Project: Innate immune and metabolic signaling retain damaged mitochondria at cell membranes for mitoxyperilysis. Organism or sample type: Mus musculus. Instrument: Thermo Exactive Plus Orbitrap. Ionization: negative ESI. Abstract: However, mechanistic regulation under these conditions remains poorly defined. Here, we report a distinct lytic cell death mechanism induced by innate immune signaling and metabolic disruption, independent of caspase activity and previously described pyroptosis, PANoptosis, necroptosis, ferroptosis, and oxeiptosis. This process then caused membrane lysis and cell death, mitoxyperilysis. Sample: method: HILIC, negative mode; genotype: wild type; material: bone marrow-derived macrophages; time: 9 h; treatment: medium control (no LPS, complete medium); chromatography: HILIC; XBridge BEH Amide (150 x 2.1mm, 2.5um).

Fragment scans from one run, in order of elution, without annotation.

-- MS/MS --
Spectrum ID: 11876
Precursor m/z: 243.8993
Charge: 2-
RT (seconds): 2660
   mass/charge              I
        61.988          100.0
       197.907           33.2
       243.900            4.1

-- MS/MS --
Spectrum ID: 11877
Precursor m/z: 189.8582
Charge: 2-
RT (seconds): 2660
   mass/charge              I
        61.988           21.5
       143.865          100.0
       161.876           32.3
       189.859            5.7

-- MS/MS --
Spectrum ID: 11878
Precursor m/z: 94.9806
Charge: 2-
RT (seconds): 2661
   mass/charge              I
        76.970          100.0
        94.981           49.9

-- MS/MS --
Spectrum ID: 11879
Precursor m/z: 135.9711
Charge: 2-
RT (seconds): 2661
   mass/charge              I
        72.093            1.4
        79.933            1.4
        80.965            8.8
        95.639            1.4
       105.960            3.1
       109.942            1.9
       115.261            1.4
       119.572            1.4
       135.971          100.0
       148.615            1.4

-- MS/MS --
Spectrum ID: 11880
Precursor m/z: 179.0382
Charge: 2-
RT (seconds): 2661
   mass/charge              I
        52.723           55.0
        59.013           85.7
       107.391           54.3
       109.821           55.0
       123.725           54.4
       124.279           60.9
       133.441           63.2
       135.046          100.0
       164.911           56.7
       197.515           56.2

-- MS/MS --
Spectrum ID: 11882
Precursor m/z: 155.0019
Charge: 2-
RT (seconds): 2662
   mass/charge              I
        58.758           47.1
        74.502           47.3
        94.411           51.1
       111.082           56.2
       112.432           49.1
       113.061          100.0
       139.892           91.4
       145.627           47.8
       159.005           58.6
       170.729           52.1

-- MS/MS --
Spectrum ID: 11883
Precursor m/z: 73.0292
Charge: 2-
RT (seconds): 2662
   mass/charge              I
        54.818            0.7
        61.161            0.7
        62.331            0.7
        73.029          100.0
        80.297            0.7
        81.325            0.7
        86.989            0.7
        88.514            0.7
        88.564            0.7
        89.159            0.7

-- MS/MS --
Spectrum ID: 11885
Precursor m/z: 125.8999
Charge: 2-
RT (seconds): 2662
   mass/charge              I
        91.633            0.9
       125.900          100.0

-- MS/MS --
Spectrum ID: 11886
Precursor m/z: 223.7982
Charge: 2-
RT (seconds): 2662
   mass/charge              I
       123.902          100.0
       125.900           73.0
       126.056           11.3
       223.798           24.9

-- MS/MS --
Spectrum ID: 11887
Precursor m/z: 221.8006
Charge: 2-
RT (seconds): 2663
   mass/charge              I
       123.902          100.0
       221.801           13.8

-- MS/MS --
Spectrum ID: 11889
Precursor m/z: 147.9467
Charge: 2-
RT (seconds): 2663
   mass/charge              I
       103.957          100.0

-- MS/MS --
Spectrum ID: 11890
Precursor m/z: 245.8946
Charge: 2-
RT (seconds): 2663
   mass/charge              I
        61.988          100.0
       123.902           33.3
       199.902           38.4

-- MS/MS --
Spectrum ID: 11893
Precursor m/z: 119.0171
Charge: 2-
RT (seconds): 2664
   mass/charge              I
        60.975            3.4
        76.970           39.5
        94.981           13.0
       101.006            4.8
       117.002            2.3
       119.017          100.0
       137.028            2.0

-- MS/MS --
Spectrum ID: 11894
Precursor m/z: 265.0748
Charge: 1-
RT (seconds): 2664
   mass/charge              I
        59.013          100.0
        96.960            5.6

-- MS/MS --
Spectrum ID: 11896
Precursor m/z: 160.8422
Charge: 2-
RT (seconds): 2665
   mass/charge              I
        63.827            0.8
        85.671            0.7
        96.656            0.9
       116.918            0.9
       125.900            1.4
       142.701            0.9
       145.891            0.9
       160.842          100.0
       172.516            0.8
       177.367            0.8

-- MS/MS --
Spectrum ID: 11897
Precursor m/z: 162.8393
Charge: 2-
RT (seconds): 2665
   mass/charge              I
        71.023            0.8
        77.654            0.8
        83.490            0.9
        85.966            0.9
        88.138            0.8
       103.918            0.8
       119.050            4.0
       128.152            0.8
       162.839          100.0
       175.134            1.0

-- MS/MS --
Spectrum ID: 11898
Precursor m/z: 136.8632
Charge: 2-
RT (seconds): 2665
   mass/charge              I
        59.013            8.9
        78.972            0.6
        92.977            9.6
        93.035            4.4
        94.981            5.6
       109.030            0.7
       119.017            0.8
       136.863          100.0
       147.778            0.8
       147.861            0.6

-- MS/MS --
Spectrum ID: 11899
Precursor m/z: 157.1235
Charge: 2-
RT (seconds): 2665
   mass/charge              I
        57.975            3.6
        59.013            6.5
        85.066            1.6
        97.066            3.4
       112.923           18.6
       113.061            3.3
       113.097            3.1
       115.239            1.7
       139.077            6.1
       157.124          100.0

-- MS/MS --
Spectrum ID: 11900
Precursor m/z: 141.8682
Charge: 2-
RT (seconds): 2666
   mass/charge              I
        59.013           32.3
        60.017           23.7
        81.772            3.8
        99.926           17.9
       109.097            3.8
       109.934            6.7
       116.522            3.6
       141.868          100.0
       145.912            3.6
       159.879           29.9

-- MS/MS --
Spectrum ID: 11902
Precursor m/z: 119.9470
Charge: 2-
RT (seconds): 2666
   mass/charge              I
        61.988          100.0
        77.969            7.4

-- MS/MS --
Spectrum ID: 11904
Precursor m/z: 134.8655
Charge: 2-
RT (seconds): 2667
   mass/charge              I
       134.866          100.0
       135.045            1.9
       135.050            0.5

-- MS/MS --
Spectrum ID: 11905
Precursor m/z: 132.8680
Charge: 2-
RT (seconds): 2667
   mass/charge              I
       132.868          100.0
       132.930            2.9

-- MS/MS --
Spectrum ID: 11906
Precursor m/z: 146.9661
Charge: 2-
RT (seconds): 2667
   mass/charge              I
        61.988          100.0

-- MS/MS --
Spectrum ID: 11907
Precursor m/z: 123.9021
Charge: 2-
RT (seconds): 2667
   mass/charge              I
       123.902          100.0

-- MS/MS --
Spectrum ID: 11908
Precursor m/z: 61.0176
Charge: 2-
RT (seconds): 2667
   mass/charge              I
        60.993            0.6
        61.018          100.0
        61.988            0.7

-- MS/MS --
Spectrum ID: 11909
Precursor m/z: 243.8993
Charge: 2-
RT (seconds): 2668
   mass/charge              I
        61.988          100.0
       197.907           38.2
       243.899            4.1

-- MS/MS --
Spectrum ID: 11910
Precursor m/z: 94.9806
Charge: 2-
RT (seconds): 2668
   mass/charge              I
        76.970          100.0
        94.981           60.1

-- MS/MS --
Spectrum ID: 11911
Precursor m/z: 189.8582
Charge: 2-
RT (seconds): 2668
   mass/charge              I
        61.988           17.0
       143.865          100.0
       161.876           29.9

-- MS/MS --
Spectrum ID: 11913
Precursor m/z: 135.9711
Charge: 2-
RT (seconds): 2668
   mass/charge              I
        80.965           12.3
        98.597            1.2
       105.961            2.7
       109.942            1.7
       118.499            1.3
       118.730            1.2
       128.901            1.3
       135.971          100.0
       138.947            1.2
       147.440            1.4

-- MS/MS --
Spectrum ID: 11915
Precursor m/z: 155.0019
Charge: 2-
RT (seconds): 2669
   mass/charge              I
        66.239           36.0
        88.264           41.3
        89.281           36.8
        95.050           55.9
       113.061           81.3
       129.208           40.6
       137.061          100.0
       145.200           42.9
       166.365           40.8
       174.674           41.0

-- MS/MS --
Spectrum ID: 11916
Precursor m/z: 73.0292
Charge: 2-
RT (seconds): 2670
   mass/charge              I
        50.248            0.6
        51.889            0.6
        63.374            0.7
        70.672            0.7
        73.029          100.0
        77.810            0.9

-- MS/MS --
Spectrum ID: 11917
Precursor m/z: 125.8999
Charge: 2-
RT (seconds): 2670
   mass/charge              I
       125.900          100.0
       125.929            6.4
       126.056            1.6

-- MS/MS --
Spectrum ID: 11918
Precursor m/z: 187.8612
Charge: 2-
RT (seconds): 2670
   mass/charge              I
        61.988           15.3
       141.868          100.0
       159.879           25.7
       187.861            4.5

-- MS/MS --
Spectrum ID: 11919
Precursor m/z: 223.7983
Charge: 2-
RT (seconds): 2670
   mass/charge              I
       123.902          100.0
       125.900           83.1
       126.056           10.4
       223.798           31.0

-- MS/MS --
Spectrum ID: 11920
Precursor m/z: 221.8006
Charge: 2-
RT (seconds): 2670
   mass/charge              I
       123.902          100.0
       221.801           13.0

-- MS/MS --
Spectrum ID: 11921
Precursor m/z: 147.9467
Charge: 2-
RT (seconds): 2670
   mass/charge              I
       103.957          100.0
       147.947            4.3

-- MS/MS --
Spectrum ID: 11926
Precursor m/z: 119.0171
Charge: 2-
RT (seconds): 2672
   mass/charge              I
        60.975            3.2
        76.970           35.8
        94.981           13.6
       101.007            5.3
       117.001            1.8
       119.017          100.0
       137.028            1.8

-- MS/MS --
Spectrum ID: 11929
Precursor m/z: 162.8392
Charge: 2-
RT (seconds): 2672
   mass/charge              I
        50.002            0.8
        79.536            1.3
        85.277            0.9
        96.113            0.9
        98.102            0.8
       105.152            0.8
       119.050            4.1
       153.342            1.0
       162.839          100.0
       174.166            1.0

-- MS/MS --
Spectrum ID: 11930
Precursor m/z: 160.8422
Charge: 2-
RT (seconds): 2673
   mass/charge              I
        67.790            0.9
        72.530            0.9
        98.047            0.9
       104.559            0.9
       116.918            2.1
       123.902            1.8
       125.900            1.8
       145.891            4.7
       157.252            1.0
       160.842          100.0

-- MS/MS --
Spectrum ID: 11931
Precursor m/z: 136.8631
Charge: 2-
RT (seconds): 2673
   mass/charge              I
        59.013           11.3
        61.843            0.7
        92.977           10.6
        93.035            3.1
        94.981            4.7
       102.456            0.7
       115.943            0.8
       136.863          100.0
       143.891            0.7
       153.866            0.9

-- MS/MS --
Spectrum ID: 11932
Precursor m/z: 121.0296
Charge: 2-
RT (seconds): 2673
   mass/charge              I
        72.309            1.2
        77.693            1.3
        78.967            2.6
        79.107            1.3
        79.636            1.2
        82.789            1.3
        93.035            2.6
        97.264            1.3
       121.030          100.0
       138.862            1.2

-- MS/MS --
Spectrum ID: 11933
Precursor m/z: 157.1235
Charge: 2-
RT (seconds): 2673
   mass/charge              I
        57.975            4.0
        59.013            7.0
        91.633            2.4
        97.066            3.6
       112.923           19.3
       113.061            2.4
       113.097            3.9
       139.076            2.9
       143.708            2.1
       157.124          100.0

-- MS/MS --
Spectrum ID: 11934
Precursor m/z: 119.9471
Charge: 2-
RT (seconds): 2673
   mass/charge              I
        61.988          100.0

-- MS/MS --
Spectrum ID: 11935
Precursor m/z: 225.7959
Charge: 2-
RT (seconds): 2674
   mass/charge              I
       123.902           27.0
       125.900          100.0
       127.897           24.1
       225.796           21.6

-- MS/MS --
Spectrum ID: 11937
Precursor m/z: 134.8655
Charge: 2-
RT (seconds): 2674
   mass/charge              I
       134.866          100.0
       135.045            1.9

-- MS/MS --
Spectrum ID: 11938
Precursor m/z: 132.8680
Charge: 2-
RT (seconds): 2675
   mass/charge              I
       132.868          100.0
       132.929            2.8

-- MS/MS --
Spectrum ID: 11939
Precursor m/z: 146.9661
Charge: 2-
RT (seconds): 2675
   mass/charge              I
        61.988          100.0

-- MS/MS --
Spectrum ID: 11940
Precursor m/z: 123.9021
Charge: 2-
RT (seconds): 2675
   mass/charge              I
       123.902          100.0
       124.040            0.6

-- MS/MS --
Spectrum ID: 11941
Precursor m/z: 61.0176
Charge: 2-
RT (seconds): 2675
   mass/charge              I
        60.993            0.6
        61.018          100.0
        61.988            0.7

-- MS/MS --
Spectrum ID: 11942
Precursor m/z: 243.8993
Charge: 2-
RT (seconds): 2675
   mass/charge              I
        61.988          100.0
       197.907           37.4

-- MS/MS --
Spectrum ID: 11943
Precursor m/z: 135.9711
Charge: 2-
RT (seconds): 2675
   mass/charge              I
        58.972            1.4
        66.938            1.2
        80.965            9.0
        85.254            1.2
        97.600            1.2
       105.961            2.8
       123.457            1.3
       125.971            1.3
       135.971          100.0
       146.319            1.4

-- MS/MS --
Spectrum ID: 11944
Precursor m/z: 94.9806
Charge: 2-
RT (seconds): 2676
   mass/charge              I
        76.970          100.0
        94.981           51.3

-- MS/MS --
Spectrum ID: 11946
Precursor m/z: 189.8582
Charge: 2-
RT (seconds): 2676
   mass/charge              I
        61.988           23.5
       143.865          100.0
       161.876           32.3

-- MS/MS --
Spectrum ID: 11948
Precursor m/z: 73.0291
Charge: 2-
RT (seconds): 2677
   mass/charge              I
        52.763            0.7
        54.870            0.7
        55.095            0.5
        57.422            0.6
        58.614            0.7
        62.334            0.6
        71.293            0.7
        73.029          100.0
        85.771            0.7

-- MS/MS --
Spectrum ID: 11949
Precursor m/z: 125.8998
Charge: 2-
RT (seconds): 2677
   mass/charge              I
       125.900          100.0
       125.929            5.2
       126.056            0.5

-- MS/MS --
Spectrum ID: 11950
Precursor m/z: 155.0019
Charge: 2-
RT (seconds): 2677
   mass/charge              I
        57.975           44.1
        58.058           44.7
        59.013           40.5
        69.789           45.8
       109.517           43.8
       113.061          100.0
       120.013           44.0
       131.433           47.7
       137.061           73.6
       150.715           44.5

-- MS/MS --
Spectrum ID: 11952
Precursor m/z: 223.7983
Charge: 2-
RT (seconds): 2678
   mass/charge              I
       123.902          100.0
       125.900           86.6
       126.056           10.9
       223.798           23.7

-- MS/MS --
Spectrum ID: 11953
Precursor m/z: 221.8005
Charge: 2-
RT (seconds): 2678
   mass/charge              I
       123.902          100.0
       221.801           16.2

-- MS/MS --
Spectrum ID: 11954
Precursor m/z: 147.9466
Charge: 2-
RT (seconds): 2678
   mass/charge              I
       103.957          100.0

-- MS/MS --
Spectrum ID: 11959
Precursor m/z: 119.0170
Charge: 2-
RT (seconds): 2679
   mass/charge              I
        60.975            2.3
        61.988            1.7
        76.970           39.6
        94.981           12.8
       101.006            3.9
       117.002            2.2
       119.017          100.0
       137.028            2.7

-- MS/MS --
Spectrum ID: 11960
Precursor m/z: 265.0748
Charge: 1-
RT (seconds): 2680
   mass/charge              I
        59.013          100.0
        85.029            7.2
        96.960            9.4

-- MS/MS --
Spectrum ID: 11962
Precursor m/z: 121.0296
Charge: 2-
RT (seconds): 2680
   mass/charge              I
        61.988            1.5
        69.027            1.1
        78.967            2.8
        91.634            1.4
        93.034            2.5
        98.915            1.1
       111.893            1.1
       121.030          100.0
       128.250            1.3
       130.208            1.2

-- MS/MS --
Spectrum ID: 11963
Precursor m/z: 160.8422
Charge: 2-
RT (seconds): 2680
   mass/charge              I
        73.115            1.3
        89.831            1.5
        97.757            1.3
       116.918            6.1
       121.995            1.2
       123.902            1.5
       125.900            2.5
       145.891            2.2
       153.976            1.5
       160.842          100.0

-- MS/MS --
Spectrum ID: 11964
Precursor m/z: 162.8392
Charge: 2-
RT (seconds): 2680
   mass/charge              I
        62.805            1.4
        63.878            1.5
        65.890            1.3
       101.037            1.6
       117.709            1.6
       119.050            6.9
       133.439            1.6
       140.595            1.5
       146.801            1.4
       162.839          100.0

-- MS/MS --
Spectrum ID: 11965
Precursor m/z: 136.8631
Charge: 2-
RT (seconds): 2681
   mass/charge              I
        59.013           10.7
        79.957            0.8
        80.515            0.7
        92.977           15.4
        93.035            4.0
        94.981            5.7
       104.843            0.8
       132.978            0.8
       134.181            0.7
       136.863          100.0

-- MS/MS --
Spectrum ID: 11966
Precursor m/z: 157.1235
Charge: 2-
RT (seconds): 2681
   mass/charge              I
        57.975            2.5
        59.013            7.1
        91.633            1.9
        97.066            2.8
       112.923           24.3
       113.097            8.4
       139.077            3.8
       141.891            1.8
       157.124          100.0
       159.045            1.8

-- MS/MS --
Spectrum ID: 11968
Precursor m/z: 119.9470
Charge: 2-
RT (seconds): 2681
   mass/charge              I
        61.988          100.0
        77.969            4.8

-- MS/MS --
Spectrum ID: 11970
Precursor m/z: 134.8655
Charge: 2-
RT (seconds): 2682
   mass/charge              I
       134.866          100.0
       135.045            3.0
       135.051            1.2

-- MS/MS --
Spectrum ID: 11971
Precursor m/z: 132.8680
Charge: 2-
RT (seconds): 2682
   mass/charge              I
       115.004            0.7
       132.868          100.0

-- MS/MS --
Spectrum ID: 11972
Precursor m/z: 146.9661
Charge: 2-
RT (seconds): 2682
   mass/charge              I
        61.988          100.0

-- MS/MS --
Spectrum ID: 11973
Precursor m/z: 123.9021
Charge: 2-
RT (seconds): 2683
   mass/charge              I
       123.902          100.0

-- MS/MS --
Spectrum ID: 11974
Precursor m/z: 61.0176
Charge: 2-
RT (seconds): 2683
   mass/charge              I
        60.993            0.6
        61.018          100.0
        61.988            0.7

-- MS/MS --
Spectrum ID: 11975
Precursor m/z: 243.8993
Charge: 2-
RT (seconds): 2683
   mass/charge              I
        61.988          100.0
       197.907           36.3

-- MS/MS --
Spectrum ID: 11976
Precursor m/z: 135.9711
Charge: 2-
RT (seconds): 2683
   mass/charge              I
        73.646            1.2
        80.965            6.1
        84.523            1.3
       109.942            2.6
       135.971          100.0
       137.782            1.4

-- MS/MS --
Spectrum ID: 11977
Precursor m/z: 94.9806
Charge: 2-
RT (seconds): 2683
   mass/charge              I
        76.970          100.0
        94.981           51.5

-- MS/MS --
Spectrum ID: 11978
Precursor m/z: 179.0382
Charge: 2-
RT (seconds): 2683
   mass/charge              I
        59.013           73.2
        87.574           51.1
        87.813           58.0
        94.066           49.8
       108.514           58.4
       111.596           57.3
       112.496           53.3
       135.045          100.0
       153.826           58.8
       197.527           65.5

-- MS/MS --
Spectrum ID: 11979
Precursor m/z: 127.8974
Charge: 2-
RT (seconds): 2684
   mass/charge              I
        50.406            1.4
        52.867            1.6
        61.717            1.5
        64.492            1.5
        69.774            1.4
        70.406            1.6
        71.158            1.5
        77.504            1.7
        86.025            6.7
       127.897          100.0

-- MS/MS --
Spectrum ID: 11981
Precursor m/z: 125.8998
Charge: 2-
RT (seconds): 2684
   mass/charge              I
       125.900          100.0
       125.929            7.0
       126.056            0.7

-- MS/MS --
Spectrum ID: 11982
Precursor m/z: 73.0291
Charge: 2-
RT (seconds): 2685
   mass/charge              I
        51.571            0.7
        56.738            0.7
        73.029          100.0

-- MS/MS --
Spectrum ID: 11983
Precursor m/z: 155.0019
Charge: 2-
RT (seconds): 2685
   mass/charge              I
        59.013          100.0
        95.050           18.4
       109.352           17.1
       111.009           20.3
       113.061           26.3
       118.413           17.4
       137.061           28.6
       139.892           28.6
       143.105           17.8
       147.213           19.3

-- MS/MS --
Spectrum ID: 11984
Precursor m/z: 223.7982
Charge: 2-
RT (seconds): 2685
   mass/charge              I
       123.902          100.0
       125.900           88.2
       126.056           11.9
       223.798           34.4

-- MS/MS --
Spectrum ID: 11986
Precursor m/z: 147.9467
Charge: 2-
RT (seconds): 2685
   mass/charge              I
       103.957          100.0
       147.947            4.6

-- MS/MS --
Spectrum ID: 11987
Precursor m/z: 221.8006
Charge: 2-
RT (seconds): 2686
   mass/charge              I
       123.902          100.0
       221.800           15.6

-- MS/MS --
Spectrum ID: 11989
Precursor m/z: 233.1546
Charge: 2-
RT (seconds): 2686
   mass/charge              I
        59.013           21.1
        87.806            1.0
       108.022            4.4
       141.002            5.9
       176.716            1.1
       195.253            1.0
       214.914            4.6
       220.276            1.1
       225.178            1.0
       233.155          100.0

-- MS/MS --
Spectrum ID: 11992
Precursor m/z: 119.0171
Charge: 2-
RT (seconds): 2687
   mass/charge              I
        60.975            3.2
        61.988            2.1
        76.970           36.6
        94.981           12.7
       101.006            4.4
       117.001            2.1
       119.017          100.0
       137.028            1.9

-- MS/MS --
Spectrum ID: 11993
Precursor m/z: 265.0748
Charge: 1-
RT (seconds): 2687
   mass/charge              I
        59.013          100.0
        85.029            8.9
        96.960           11.4

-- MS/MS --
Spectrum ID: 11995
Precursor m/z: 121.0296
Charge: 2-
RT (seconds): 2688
   mass/charge              I
        71.045            1.1
        72.201            1.4
        72.342            1.1
        78.927            1.0
        78.967            2.2
        79.222            1.0
        82.097            1.0
        93.035            1.7
        96.977            1.4
       121.030          100.0

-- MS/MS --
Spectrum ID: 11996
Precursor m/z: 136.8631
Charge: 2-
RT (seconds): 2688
   mass/charge              I
        59.013           11.1
        75.272            0.9
        79.957            1.3
        92.977           12.5
        93.034            5.0
        94.981            5.8
       104.474            0.9
       119.017            0.9
       136.863          100.0
       142.043            0.9

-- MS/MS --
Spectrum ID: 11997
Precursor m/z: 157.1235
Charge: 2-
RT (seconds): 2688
   mass/charge              I
        57.975            4.5
        59.013            3.9
        97.066            3.4
       112.923           29.0
       113.061            2.8
       113.097            2.9
       132.164            2.2
       139.077            5.0
       145.531            2.2
       157.124          100.0

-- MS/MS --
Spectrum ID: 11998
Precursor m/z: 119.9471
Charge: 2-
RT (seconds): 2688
   mass/charge              I
        61.988          100.0

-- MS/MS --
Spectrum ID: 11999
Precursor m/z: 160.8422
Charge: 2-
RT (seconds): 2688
   mass/charge              I
        75.606            1.7
        98.166            1.7
       109.051            1.5
       116.918            2.0
       117.381            1.7
       123.902            1.7
       125.900            7.6
       136.162            1.8
       145.891            2.3
       160.842          100.0

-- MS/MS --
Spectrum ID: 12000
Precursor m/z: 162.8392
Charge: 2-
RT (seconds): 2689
   mass/charge              I
        61.988            2.7
        67.090            1.9
        68.686            1.7
       101.694            1.8
       103.511            1.6
       103.867            1.7
       119.050           12.1
       140.948            1.7
       148.860            1.8
       162.839          100.0

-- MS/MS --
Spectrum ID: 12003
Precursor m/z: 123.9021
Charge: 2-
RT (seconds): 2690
   mass/charge              I
       123.902          100.0

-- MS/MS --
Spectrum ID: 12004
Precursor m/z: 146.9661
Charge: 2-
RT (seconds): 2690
   mass/charge              I
        61.988          100.0

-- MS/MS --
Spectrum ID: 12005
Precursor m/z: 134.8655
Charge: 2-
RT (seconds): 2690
   mass/charge              I
       134.866          100.0
       135.031            0.7
       135.045            3.0
       135.051            1.3

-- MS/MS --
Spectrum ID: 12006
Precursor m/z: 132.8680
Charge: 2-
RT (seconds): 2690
   mass/charge              I
       132.868          100.0
       132.929            3.1

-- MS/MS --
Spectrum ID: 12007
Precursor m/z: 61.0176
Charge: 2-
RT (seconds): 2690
   mass/charge              I
        60.993            0.6
        61.018          100.0
        61.988            0.7

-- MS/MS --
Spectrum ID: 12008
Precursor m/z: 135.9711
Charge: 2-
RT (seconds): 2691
   mass/charge              I
        61.988            1.2
        80.965           11.4
        87.233            1.1
        96.573            1.1
        99.136            1.0
       105.960            2.4
       109.942            5.5
       111.663            1.0
       118.148            1.0
       135.971          100.0

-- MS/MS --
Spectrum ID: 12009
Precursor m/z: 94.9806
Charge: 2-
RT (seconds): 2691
   mass/charge              I
        76.970          100.0
        94.981           71.2

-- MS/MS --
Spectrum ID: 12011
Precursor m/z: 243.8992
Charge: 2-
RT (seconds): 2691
   mass/charge              I
        61.988          100.0
       197.907           31.4

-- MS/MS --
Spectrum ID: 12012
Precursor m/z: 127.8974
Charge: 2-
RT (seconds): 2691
   mass/charge              I
        58.029            2.1
        86.024            7.2
        89.809            1.5
        90.169            1.3
       101.094            1.8
       101.222            1.6
       102.001            1.4
       109.870            1.5
       127.897          100.0
       130.330            1.3

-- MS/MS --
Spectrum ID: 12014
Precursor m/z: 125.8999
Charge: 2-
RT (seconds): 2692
   mass/charge              I
       125.900          100.0
       125.929            5.6
       126.056            0.5

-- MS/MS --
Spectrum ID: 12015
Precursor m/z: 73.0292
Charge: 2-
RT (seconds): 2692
   mass/charge              I
        50.310            0.7
        51.253            0.7
        58.024            0.8
        68.069            0.8
        73.029          100.0
        74.820            0.9
        85.135            0.9
        88.834            0.7

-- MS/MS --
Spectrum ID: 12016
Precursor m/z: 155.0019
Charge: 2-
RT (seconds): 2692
   mass/charge              I
        57.975           26.8
        59.013          100.0
        69.489           19.7
        74.941           20.2
       111.082           36.5
       113.061           34.5
       115.559           24.6
       137.061           25.8
       141.767           22.0
       166.517           23.1

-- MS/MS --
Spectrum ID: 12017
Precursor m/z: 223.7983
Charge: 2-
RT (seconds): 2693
   mass/charge              I
       123.902          100.0
       125.900           78.4
       126.056            8.6
       223.799           24.2

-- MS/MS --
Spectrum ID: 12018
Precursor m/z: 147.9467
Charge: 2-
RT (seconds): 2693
   mass/charge              I
       103.957          100.0

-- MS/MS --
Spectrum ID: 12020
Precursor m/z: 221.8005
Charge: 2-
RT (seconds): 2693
   mass/charge              I
       123.902          100.0
       221.801           15.2

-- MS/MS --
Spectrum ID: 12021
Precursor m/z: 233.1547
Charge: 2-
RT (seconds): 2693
   mass/charge              I
        59.013           14.0
       108.022            3.7
       137.336            0.9
       141.002            7.5
       155.622            1.0
       155.989            1.5
       208.328            1.0
       214.914            5.0
       217.869            1.0
       233.155          100.0

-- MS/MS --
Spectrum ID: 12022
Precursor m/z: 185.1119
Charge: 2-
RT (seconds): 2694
   mass/charge              I
        57.975           16.5
        87.009            2.0
        91.633            1.5
        97.066            2.1
       123.082            2.6
       125.097            1.7
       140.054            9.7
       141.092            7.9
       141.128            1.7
       185.112          100.0

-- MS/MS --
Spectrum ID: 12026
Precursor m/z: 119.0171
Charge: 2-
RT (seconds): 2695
   mass/charge              I
        60.975            3.5
        61.988            2.4
        76.970           42.5
        94.981           12.3
       101.007            5.4
       117.002            2.9
       119.017          100.0
       137.028            3.2

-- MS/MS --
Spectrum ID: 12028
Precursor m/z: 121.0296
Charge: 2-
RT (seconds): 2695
   mass/charge              I
        54.659            1.1
        64.727            1.0
        69.745            1.0
        78.967            4.5
        80.319            1.0
        82.975            1.0
        91.633            1.4
        93.034            4.3
       119.199            1.1
       121.030          100.0

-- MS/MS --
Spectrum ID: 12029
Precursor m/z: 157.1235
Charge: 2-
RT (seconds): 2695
   mass/charge              I
        57.975            2.9
        59.013            3.9
        97.066            8.8
       112.923           27.2
       113.061            3.3
       113.097            4.2
       126.298            2.0
       139.077            3.1
       152.823            1.8
       157.124          100.0

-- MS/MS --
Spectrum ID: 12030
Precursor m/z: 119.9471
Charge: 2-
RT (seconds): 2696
   mass/charge              I
        61.988          100.0

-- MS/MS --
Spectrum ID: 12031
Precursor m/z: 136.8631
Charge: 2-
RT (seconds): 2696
   mass/charge              I
        59.013           12.3
        76.970            1.7
        79.957            1.1
        92.977           13.2
        93.035            3.6
        94.981            4.2
        95.050            1.3
       119.017            1.8
       136.863          100.0
       153.423            0.9

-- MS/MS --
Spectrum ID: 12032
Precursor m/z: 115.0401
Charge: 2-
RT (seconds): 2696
   mass/charge              I
        59.013           15.8
        59.229            6.5
        71.050          100.0
        74.765            6.8
        97.030            8.1
       101.778            7.0
       109.806            6.1
       115.040           62.3
       119.009            6.7
       119.434            6.5

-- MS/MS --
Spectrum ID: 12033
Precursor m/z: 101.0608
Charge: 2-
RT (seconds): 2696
   mass/charge              I
        51.176            2.8
        51.727            2.4
        57.034           16.2
        57.478            3.4
        59.234            3.1
        72.155            3.3
        73.603            3.2
        73.706            3.1
        81.427            3.1
       101.061          100.0

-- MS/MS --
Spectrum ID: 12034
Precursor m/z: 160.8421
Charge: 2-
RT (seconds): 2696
   mass/charge              I
        60.665            2.3
        65.134            2.5
        72.895            2.2
       116.918            7.5
       123.902           12.9
       125.900           12.7
       132.419            2.3
       134.127            2.6
       145.891           11.9
       160.842          100.0

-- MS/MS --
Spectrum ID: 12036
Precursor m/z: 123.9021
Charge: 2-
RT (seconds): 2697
   mass/charge              I
       123.902          100.0
